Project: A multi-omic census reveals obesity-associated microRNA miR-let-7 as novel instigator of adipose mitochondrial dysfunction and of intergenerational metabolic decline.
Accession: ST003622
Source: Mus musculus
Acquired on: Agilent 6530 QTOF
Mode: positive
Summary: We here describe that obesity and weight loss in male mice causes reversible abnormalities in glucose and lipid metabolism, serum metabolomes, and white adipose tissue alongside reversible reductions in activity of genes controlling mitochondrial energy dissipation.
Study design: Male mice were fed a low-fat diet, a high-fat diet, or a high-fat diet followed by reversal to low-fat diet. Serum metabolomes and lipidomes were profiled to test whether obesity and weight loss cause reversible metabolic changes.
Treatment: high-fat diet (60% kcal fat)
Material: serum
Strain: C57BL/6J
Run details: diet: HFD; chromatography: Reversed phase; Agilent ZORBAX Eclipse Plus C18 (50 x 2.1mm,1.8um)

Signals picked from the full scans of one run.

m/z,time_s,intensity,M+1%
333.152,255,5.6e3,-
130.159,256,1.8e4,12
838.447,256,5.6e3,57
118.087,256,4.6e3,-
577.765,256,9.1e3,61
276.128,256,8.5e3,21
419.729,256,6.7e3,55
217.098,256,2.4e4,-
595.070,256,8.3e3,46
595.318,256,6.0e3,-
792.760,256,5.6e3,136
594.822,256,5.4e3,90
393.210,257,3.8e4,17
388.255,257,1.2e5,18
649.280,257,1.5e4,31
627.299,257,1.3e4,29
644.325,257,1.3e4,26
371.227,257,1.2e4,-
409.184,257,5.6e3,-
270.191,258,1.0e4,-
275.147,258,8.0e3,-
253.165,258,5.1e3,-
334.140,259,5.7e3,23
402.234,260,8.0e4,16
407.189,260,4.1e4,17
260.090,260,2.6e4,16
220.097,260,1.7e4,17
497.190,260,9.2e3,27
429.171,260,8.4e3,-
423.162,260,7.6e3,-
385.207,260,6.9e3,-
347.157,260,7.9e3,30
688.352,260,7.4e3,34
693.305,260,5.8e3,26
671.325,260,4.6e3,40
372.223,261,6.9e3,23
166.086,261,1.0e4,15
860.435,261,5.1e3,46
432.280,262,5.5e4,21
437.235,262,1.7e4,21
308.033,262,1.7e4,-
330.015,262,7.6e3,-
160.097,262,7.1e3,-
385.761,262,4.4e3,-
361.149,262,4.8e3,21
122.060,263,4.9e4,6
160.132,263,1.1e4,-
366.695,263,5.7e3,38
369.171,263,5.6e3,32
802.903,264,2.2e4,91
535.605,264,5.3e3,98
446.260,264,4.2e4,21
451.215,264,1.6e4,22
275.101,264,6.9e3,-
149.024,265,5.8e3,-
314.218,265,6.2e3,21
476.306,265,3.0e4,21
481.262,265,8.0e3,25
416.248,266,5.6e3,23
388.706,266,5.9e3,37
391.184,266,4.8e3,12
215.126,266,4.6e4,-
216.132,266,5.3e3,-
193.144,267,1.6e4,-
400.218,267,4.7e3,24
490.286,268,2.2e4,22
495.242,268,8.4e3,-
883.283,268,4.8e3,93
757.386,268,4.2e3,-
279.171,269,6.4e3,23
520.333,269,1.5e4,-
298.163,270,4.8e3,-
534.311,272,9.2e3,25
564.359,272,9.1e3,18
977.492,273,7.2e3,12
977.244,273,6.4e3,83
210.110,273,1.1e4,12
905.427,274,1.2e4,-
905.029,274,9.1e3,42
905.828,274,6.9e3,-
754.195,274,4.7e3,-
170.118,274,4.3e3,-
754.523,274,1.4e4,76
905.229,274,1.3e4,-
754.360,274,1.1e4,136
905.628,274,9.3e3,-
754.188,274,4.3e3,-
271.116,274,5.4e3,-
608.384,275,5.6e3,32
263.069,276,7.4e4,12
285.051,276,1.8e4,13
525.129,276,7.6e3,25
226.106,276,5.0e3,-
225.111,276,4.6e3,-
260.186,279,3.2e4,14
427.198,279,1.6e4,25
941.456,279,7.3e3,105
137.132,279,4.2e3,-
194.082,280,1.6e4,10
1045.537,281,4.4e3,49
